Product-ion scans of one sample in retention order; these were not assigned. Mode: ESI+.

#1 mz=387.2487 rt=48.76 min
strong (>30%): 337.2121 355.2228 369.2381
medium (5-30%): 387.2487
weak (<5%): 210.1489 227.1754 228.1594 242.1751

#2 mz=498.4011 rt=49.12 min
strong (>30%): 391.7437 392.2455 481.1027
medium (5-30%): 216.1230 242.9658 414.7676 454.3511 481.2992 481.3401 482.1068

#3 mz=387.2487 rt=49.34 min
strong (>30%): 337.2123 355.2229 369.2383
weak (<5%): 227.1756 228.1596 242.1752

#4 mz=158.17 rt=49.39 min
strong (>30%): 114.0914 140.1071
medium (5-30%): 96.9610 106.9919 113.0597
weak (<5%): 58.0645 114.9713 116.9763 128.9509 141.1388

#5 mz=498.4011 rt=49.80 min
strong (>30%): 391.7434
medium (5-30%): 157.8095 216.1233 290.2778 291.1926 400.4846 453.3434 465.2226 481.1034
weak (<5%): 306.9293

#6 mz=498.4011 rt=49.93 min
strong (>30%): 391.7435 392.2448
medium (5-30%): 216.1223 291.1931 392.7470 481.1024 481.3384 482.1071 489.7605
weak (<5%): 496.6649

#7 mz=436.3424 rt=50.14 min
strong (>30%): 226.1915 336.2281 337.2317 418.3260
medium (5-30%): 209.1648 210.1491 210.1684 211.1525 227.1949 417.3229

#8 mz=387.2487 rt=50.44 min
strong (>30%): 369.2384
medium (5-30%): 337.2123 355.2229
weak (<5%): 227.1755

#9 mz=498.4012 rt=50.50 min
strong (>30%): 391.7437 392.2456 481.1029
medium (5-30%): 159.0923 216.1230 291.1930 337.2114 392.7470 411.1653 482.1060

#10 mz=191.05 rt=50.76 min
strong (>30%): 116.9872 129.9586 144.9822 145.9900
medium (5-30%): 98.9764 119.0029 146.9979 162.9926 175.0489 175.9643

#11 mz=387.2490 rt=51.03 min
strong (>30%): 369.2384
medium (5-30%): 337.2124 355.2229

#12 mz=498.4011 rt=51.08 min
strong (>30%): 391.7436 392.2453
medium (5-30%): 159.0920 216.1234 291.1947 392.7480 432.7846 481.1031 481.3380 482.1084

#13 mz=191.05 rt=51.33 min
strong (>30%): 116.9872 129.9587 144.9822 145.9900
medium (5-30%): 119.0028 146.9979 162.9563 162.9930 175.0489 175.9642

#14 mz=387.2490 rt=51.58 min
strong (>30%): 355.2229 369.2384
medium (5-30%): 337.2123

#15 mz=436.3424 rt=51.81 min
strong (>30%): 226.1915 336.2283 337.2317 418.3258
medium (5-30%): 209.1648 210.1489 210.1683 211.1523 227.1949 417.3224

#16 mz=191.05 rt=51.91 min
strong (>30%): 129.9587 144.9822 145.9900
medium (5-30%): 116.9873 119.0029 146.9977 162.9928 164.0002 175.0489 175.9642

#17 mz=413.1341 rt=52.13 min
strong (>30%): 369.0801 396.1273
medium (5-30%): 368.0771 378.1150 395.7799 396.0690 396.2867 404.2891 404.7819 405.2850

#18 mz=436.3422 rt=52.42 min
strong (>30%): 226.1915 336.2282 337.2317 417.3225 418.3260
medium (5-30%): 209.1649 210.1490 210.1683 227.1949 436.3362

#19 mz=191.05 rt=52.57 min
strong (>30%): 145.9900
medium (5-30%): 116.9872 119.0028 129.9586 144.9820 145.0271 175.0488
weak (<5%): 116.9960 146.9973 162.9565

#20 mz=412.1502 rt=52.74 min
strong (>30%): 367.0925 367.2324 395.0664
medium (5-30%): 277.0039 305.0667 367.2688 384.0501 394.0837
weak (<5%): 110.0862 207.8228

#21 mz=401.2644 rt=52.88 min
strong (>30%): 370.2419
medium (5-30%): 338.2158 369.2385 384.2577
weak (<5%): 337.2123

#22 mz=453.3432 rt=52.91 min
strong (>30%): 209.1649 435.3331 436.3365
medium (5-30%): 210.1489 226.1915 336.2282 417.3226 453.3438
weak (<5%): 210.1683 337.2317

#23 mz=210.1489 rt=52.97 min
strong (>30%): 128.0707 182.1540 192.1384 210.1489
medium (5-30%): 100.1121 111.0441 112.0757 126.0914 140.0707 164.1434

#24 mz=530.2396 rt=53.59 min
strong (>30%): 485.1817
medium (5-30%): 440.1227 485.0038 485.2888 485.3304 513.3270
weak (<5%): 231.1980 325.1713 327.2713 486.6731

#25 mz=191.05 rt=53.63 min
strong (>30%): 129.9586 144.9822 145.9900
medium (5-30%): 116.9871 119.0027 145.0274 146.9979 164.0008 175.0489
weak (<5%): 175.9644

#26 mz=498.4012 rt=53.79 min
strong (>30%): 391.7435 453.3438 481.1034
medium (5-30%): 130.8527 188.2381 216.1224 222.7852 319.8166 404.7502 480.1269

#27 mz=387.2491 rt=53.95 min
strong (>30%): 369.2384
medium (5-30%): 337.2123 355.2228

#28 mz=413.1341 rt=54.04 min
strong (>30%): 369.0801 396.0694 396.1274
medium (5-30%): 306.0767 325.9973 368.0757 369.2481 378.1171 404.7846 405.2875

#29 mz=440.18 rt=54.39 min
strong (>30%): 395.1240 413.0768
medium (5-30%): 395.0649 412.0936 422.1135
weak (<5%): 202.0500

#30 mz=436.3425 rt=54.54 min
strong (>30%): 226.1915 227.1948 336.2283 337.2317 418.3260
medium (5-30%): 209.1650 210.1488 210.1681 211.1522 417.3225

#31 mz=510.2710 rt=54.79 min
strong (>30%): 422.1711
medium (5-30%): 303.0336 377.1123 465.2616 469.3156 488.7754
weak (<5%): 185.9377 282.2286 321.8083 407.6707

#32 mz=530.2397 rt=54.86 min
strong (>30%): 485.2901 489.8229
medium (5-30%): 337.2001 351.1794 377.1134 440.3197 484.3212 485.1480 485.1802
weak (<5%): 507.3391

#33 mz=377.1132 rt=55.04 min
strong (>30%): 349.0818 377.1132
medium (5-30%): 321.0508 331.0714
weak (<5%): 303.0396

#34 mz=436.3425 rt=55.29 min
strong (>30%): 226.1915 336.2282 337.2317 418.3260
medium (5-30%): 209.1648 210.1488 210.1682 211.1522 227.1949 417.3221

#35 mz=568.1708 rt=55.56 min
strong (>30%): 351.0696 368.0766 369.0797 506.1067 524.1158 551.1646
medium (5-30%): 201.1025 350.0661 368.3514 542.3599

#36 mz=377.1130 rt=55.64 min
strong (>30%): 349.0819 377.1133
medium (5-30%): 321.0508 331.0714

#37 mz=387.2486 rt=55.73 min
strong (>30%): 369.2384
medium (5-30%): 337.2123 355.2229
weak (<5%): 227.1756

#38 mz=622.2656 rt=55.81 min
strong (>30%): 577.0321 577.2089
medium (5-30%): 377.1130 422.1715 441.1087 522.2924 532.1464 578.1026 595.1655 599.9201

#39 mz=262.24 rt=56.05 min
strong (>30%): 66.8946 91.0356 106.1257 109.8819 134.1375 153.0267 216.0827 218.8674 242.8219 247.8943

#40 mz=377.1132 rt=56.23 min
strong (>30%): 349.0819 377.1133
medium (5-30%): 321.0508 331.0714

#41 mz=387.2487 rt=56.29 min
strong (>30%): 369.2383
medium (5-30%): 337.2123 355.2228
weak (<5%): 227.1755

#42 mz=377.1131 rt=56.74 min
strong (>30%): 349.0818 377.1133
medium (5-30%): 321.0507 331.0714
weak (<5%): 303.0399

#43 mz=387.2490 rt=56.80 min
strong (>30%): 369.2383
medium (5-30%): 337.2123 355.2228
weak (<5%): 227.1754

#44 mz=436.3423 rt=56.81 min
strong (>30%): 226.1915 336.2282 337.2317 417.3224
medium (5-30%): 209.1649 210.1490 210.1682 227.1949 418.3259 436.3362

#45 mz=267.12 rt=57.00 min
strong (>30%): 119.0492 244.0596 253.0649
medium (5-30%): 131.0703 245.0577 249.1123 262.0704
weak (<5%): 113.0597 137.0596 250.9678

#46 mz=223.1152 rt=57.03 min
strong (>30%): 163.0576 177.0733 205.1045
medium (5-30%): 151.0577 172.1247
weak (<5%): 207.0323

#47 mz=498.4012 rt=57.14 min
strong (>30%): 480.1281 481.0247 481.1037
medium (5-30%): 159.0919 357.2583 405.0803 453.3449 463.0952 478.0699 481.3374

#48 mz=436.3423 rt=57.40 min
strong (>30%): 226.1915 336.2282 337.2317 417.3225 418.3260
medium (5-30%): 209.1649 210.1490 210.1684 227.1949 436.3363

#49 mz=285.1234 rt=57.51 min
strong (>30%): 198.1489 244.0969
medium (5-30%): 267.1129 267.2431 276.0859
weak (<5%): 215.0586 222.9690 231.0593 258.1126 285.1241

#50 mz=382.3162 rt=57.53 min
strong (>30%): 103.0753 175.1330 350.0662
medium (5-30%): 168.0619 249.7371 337.2233 337.2574 355.0714 363.3002 364.0807

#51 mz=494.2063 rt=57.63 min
strong (>30%): 449.1487
medium (5-30%): 393.0867 402.0302 404.0093 447.9982 449.0975
weak (<5%): 376.0128 432.0387 449.3828 476.1261

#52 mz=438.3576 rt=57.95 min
strong (>30%): 393.3109
medium (5-30%): 337.2310 338.2341 357.2786 410.0777 412.0816 419.3293
weak (<5%): 375.2909 411.0626 411.1005

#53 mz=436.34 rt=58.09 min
strong (>30%): 226.1915 336.2282 337.2317 417.3223
medium (5-30%): 209.1649 210.1490 210.1682 227.1949 418.3260 436.3365

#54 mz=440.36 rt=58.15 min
strong (>30%): 395.1239 412.0931 413.0768 422.1136
medium (5-30%): 202.0497 340.3212 366.0840 394.0824 395.0661 423.1178

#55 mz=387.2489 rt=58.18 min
strong (>30%): 369.2383
medium (5-30%): 337.2122 355.2228
weak (<5%): 227.1754

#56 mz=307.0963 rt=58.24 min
strong (>30%): 121.0285 213.0547 307.0965
weak (<5%): 278.0815

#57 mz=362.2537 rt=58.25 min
strong (>30%): 201.1023 234.1773 283.2628 299.1852 302.1962 317.1957 340.3208
medium (5-30%): 170.9223 188.8918 284.2673

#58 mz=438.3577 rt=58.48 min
strong (>30%): 393.3112
medium (5-30%): 338.2343 357.2788 412.0817
weak (<5%): 337.2314 410.0783 411.0604 419.3284 420.0995

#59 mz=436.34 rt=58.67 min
strong (>30%): 226.1914 336.2282 337.2316 418.3259
medium (5-30%): 209.1649 210.1489 210.1684 227.1949 417.3224 436.3365

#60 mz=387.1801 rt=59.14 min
strong (>30%): 369.2383
medium (5-30%): 281.1019 337.2122 355.2228
weak (<5%): 119.0492 202.0499 233.0810 263.0915 265.1072 369.0790

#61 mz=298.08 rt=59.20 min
strong (>30%): 289.0789
medium (5-30%): 108.0444 298.0844
weak (<5%): 93.0573 284.0869 288.0712

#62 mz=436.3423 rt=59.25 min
strong (>30%): 226.1915 336.2281 337.2316
medium (5-30%): 209.1649 210.1489 210.1682 227.1948 417.3222 418.3258 436.3365

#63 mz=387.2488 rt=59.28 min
strong (>30%): 369.2383
medium (5-30%): 337.2122 355.2227
weak (<5%): 227.1755

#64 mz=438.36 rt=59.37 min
strong (>30%): 337.2317 338.2350 357.2786 411.0607 412.0818
medium (5-30%): 227.1949 410.0760 411.0969 419.3297 420.0972

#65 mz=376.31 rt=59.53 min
strong (>30%): 349.0818
medium (5-30%): 302.1962 311.2943 321.0505 331.0712 368.3523
weak (<5%): 234.1776 303.0394 358.2502

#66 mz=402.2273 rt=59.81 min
strong (>30%): 237.1122 370.2419
medium (5-30%): 283.2631 338.2157 357.1697 369.2384
weak (<5%): 337.2121 365.3200 383.3310 384.3340

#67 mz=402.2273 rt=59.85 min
strong (>30%): 237.1122 238.1155 358.1728 371.2445 385.0819
medium (5-30%): 283.2626 284.2665 339.2189 358.0549 388.1158

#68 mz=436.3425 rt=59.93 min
strong (>30%): 226.1915 336.2282 337.2316 418.3259
medium (5-30%): 209.1649 210.1489 210.1682 227.1949 417.3222 436.3362

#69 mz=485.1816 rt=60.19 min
strong (>30%): 302.1953 467.3226 468.3063 468.3610
medium (5-30%): 337.2126 354.2398 358.2706 440.1242 467.0865 468.1198

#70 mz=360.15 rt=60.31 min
strong (>30%): 95.0952 97.1193 172.8385 173.1449 217.0583 268.2987 279.2309 306.1303 316.2880 331.1643

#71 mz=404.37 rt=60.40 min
strong (>30%): 341.2507 344.3077
medium (5-30%): 346.3103 372.2469 386.0838
weak (<5%): 114.0025 171.8447 297.1260 359.2571 386.3206

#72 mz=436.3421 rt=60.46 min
strong (>30%): 226.1914 336.2281 337.2316 417.3223
medium (5-30%): 209.1649 210.1488 210.1683 227.1949 418.3258 436.3365

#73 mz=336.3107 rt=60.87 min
strong (>30%): 291.2530
medium (5-30%): 193.1385 209.1648 228.1595 312.2532 319.2993
weak (<5%): 210.1487 293.1902 301.2891 302.1961

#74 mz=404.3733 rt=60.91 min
strong (>30%): 341.2508
medium (5-30%): 344.3075 372.2482 386.0817
weak (<5%): 270.1874 327.3401 343.9738 356.7612 359.0593 359.2663

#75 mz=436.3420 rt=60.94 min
strong (>30%): 226.1915 336.2282 337.2316
medium (5-30%): 209.1649 210.1489 210.1682 227.1948 417.3225 418.3259 436.3363

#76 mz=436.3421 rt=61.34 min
strong (>30%): 226.1913 227.1948 337.2316 338.2348 418.3259
medium (5-30%): 209.1649 210.1685 266.2198 336.2283 419.3299

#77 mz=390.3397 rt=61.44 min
strong (>30%): 327.2533 336.3260 354.3364 358.2503 372.3026
medium (5-30%): 318.2145 330.2923 345.2293 372.2477 390.3378

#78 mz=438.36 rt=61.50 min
strong (>30%): 227.1946 337.2318 338.2343 381.3726 393.1940 393.2892 412.0816 419.3291
medium (5-30%): 228.1983 357.2782

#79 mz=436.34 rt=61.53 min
strong (>30%): 226.1915 336.2282 337.2317 417.3223
medium (5-30%): 209.1649 210.1489 210.1682 227.1949 418.3258 436.3363

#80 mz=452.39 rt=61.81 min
strong (>30%): 435.3330
medium (5-30%): 209.1649 226.1915 336.2282
weak (<5%): 210.1489 343.3066 417.3223

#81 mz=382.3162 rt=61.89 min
strong (>30%): 103.0753 175.1329
medium (5-30%): 308.2952 337.2234 337.2585 350.0664 364.0813 364.3567
weak (<5%): 101.0416 220.1883

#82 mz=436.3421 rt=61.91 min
strong (>30%): 226.1913 227.1950 337.2319 338.2348 418.3256 419.3293
medium (5-30%): 210.1686 266.2199 336.2282 392.2882

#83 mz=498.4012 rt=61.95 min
strong (>30%): 454.1705
medium (5-30%): 159.0919 359.3222 371.7489 425.8130 435.3143 453.1260 454.3717 481.1034 481.4433

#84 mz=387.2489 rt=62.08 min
strong (>30%): 369.2382
medium (5-30%): 337.2122 355.2227
weak (<5%): 227.1755 369.0801

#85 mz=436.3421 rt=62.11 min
strong (>30%): 226.1914 336.2281 337.2315 417.3223 418.3257
medium (5-30%): 209.1648 210.1489 210.1683 211.1524 227.1948

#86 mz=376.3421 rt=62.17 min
strong (>30%): 349.0818
medium (5-30%): 321.0505 331.0712
weak (<5%): 303.0396 358.2499

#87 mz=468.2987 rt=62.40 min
strong (>30%): 368.3523 369.3559 424.3353
medium (5-30%): 311.2943 312.2975 328.3210 423.3317 451.3280
weak (<5%): 329.3244 354.2384

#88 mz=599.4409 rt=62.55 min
strong (>30%): 511.3411
medium (5-30%): 543.1909 581.3894
weak (<5%): 156.9610 237.1601 337.2122 366.3896 467.3520 517.4883 563.3778

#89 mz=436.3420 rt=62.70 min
strong (>30%): 226.1915 336.2281 337.2316 418.3260
medium (5-30%): 209.1648 210.1489 210.1683 227.1948 391.3419 417.3223

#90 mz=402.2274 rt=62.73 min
strong (>30%): 237.1122 370.2419
medium (5-30%): 338.2156 357.1697 369.2389
weak (<5%): 365.3192 366.3239 383.3319 384.2574 384.3340

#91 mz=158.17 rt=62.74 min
strong (>30%): 114.0913 140.1070
medium (5-30%): 113.0597 141.1385
weak (<5%): 72.0807 112.1120 141.1106

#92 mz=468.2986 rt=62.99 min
strong (>30%): 424.3353
medium (5-30%): 354.2386 368.3522 369.3556 423.3317 451.3281
weak (<5%): 283.1760 284.1783 311.2946 328.3200

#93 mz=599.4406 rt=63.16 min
strong (>30%): 511.3409
medium (5-30%): 298.1999 337.2129 563.3816 581.3850 581.4240
weak (<5%): 208.0784 312.2382 385.2682 420.1615

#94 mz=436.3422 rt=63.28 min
strong (>30%): 226.1915 336.2281 337.2316 417.3222 418.3259
medium (5-30%): 209.1648 210.1490 210.1683 227.1948 391.3419

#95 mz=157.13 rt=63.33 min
strong (>30%): 140.1070
medium (5-30%): 112.0758 139.1229
weak (<5%): 157.1335

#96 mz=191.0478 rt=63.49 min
strong (>30%): 145.9899 175.0489
medium (5-30%): 116.9957 119.0114 129.9585 144.9820 145.0271 163.0376
weak (<5%): 90.9799 147.0428

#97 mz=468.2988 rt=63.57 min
strong (>30%): 368.3522 423.3314
medium (5-30%): 311.2938 328.3207 412.3785
weak (<5%): 118.1021 118.9780 169.2204 429.1877 454.6619

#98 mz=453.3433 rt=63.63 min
strong (>30%): 209.1649 435.3331 436.3364
medium (5-30%): 210.1489 210.1682 226.1914 336.2282 337.2316 417.3226 453.3438

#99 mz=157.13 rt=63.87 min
strong (>30%): 140.1070
medium (5-30%): 112.0757 139.1230
weak (<5%): 157.1334

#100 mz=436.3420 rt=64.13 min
strong (>30%): 226.1914 336.2281 337.2316 418.3256
medium (5-30%): 209.1650 210.1483 210.1684 211.1525 227.1947 391.2843

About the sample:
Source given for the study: environmental samples
Acquired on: LTQ Orbitrap Velos Pro
Treatment: DBNPA biocide
Setting: West Elk stream
Microcosm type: biotic
Material: stream water
Health: hydraulic fracturing unimpacted
Time: day 14
Project: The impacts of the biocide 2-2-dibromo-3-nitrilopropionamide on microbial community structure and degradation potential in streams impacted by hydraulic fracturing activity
